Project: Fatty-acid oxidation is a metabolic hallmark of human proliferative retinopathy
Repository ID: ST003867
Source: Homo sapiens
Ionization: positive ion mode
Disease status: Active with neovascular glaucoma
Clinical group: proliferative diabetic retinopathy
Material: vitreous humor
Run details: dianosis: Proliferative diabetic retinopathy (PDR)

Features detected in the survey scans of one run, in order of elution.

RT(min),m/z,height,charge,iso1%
1.62,523.472,9.8e4,-,-
1.62,537.488,9.5e4,-,-
1.62,700.572,8.9e4,1,48
1.63,610.184,1.6e6,1,47
1.63,702.213,6.7e5,1,63
1.63,516.426,3.9e5,1,32
1.63,496.421,3.3e5,1,30
1.63,217.159,3.0e5,1,16
1.63,544.457,2.9e5,1,25
1.63,73.715,2.3e5,-,-
1.63,680.480,2.0e5,1,38
1.63,547.400,1.3e5,-,-
1.63,698.498,1.0e5,1,62
1.63,686.556,9.7e4,-,-
1.64,666.368,6.3e5,1,43
1.64,163.112,3.0e5,-,-
1.64,81.045,2.6e5,-,-
1.64,110.071,2.5e5,-,-
1.64,761.484,2.3e5,1,59
1.64,708.511,2.0e5,1,54
1.64,70.809,1.6e5,-,-
1.64,643.292,1.4e5,-,-
1.64,565.248,1.3e5,1,46
1.64,745.490,1.2e5,1,60
1.64,203.143,9.2e4,-,-
1.65,85.076,9.3e5,-,-
1.65,628.195,7.9e5,1,48
1.65,490.425,4.2e5,1,44
1.65,473.399,4.1e5,1,33
1.65,564.343,1.4e5,-,-
1.65,530.441,8.9e4,-,-
1.65,119.085,1.6e6,-,-
1.65,447.347,1.2e6,1,31
1.65,468.389,8.0e5,1,27
1.65,488.394,2.9e5,-,-
1.65,519.139,2.3e5,1,39
1.65,473.345,1.5e5,-,-
1.65,575.283,1.2e5,-,-
1.65,247.206,1.0e5,-,-
1.66,682.363,1.3e6,1,36
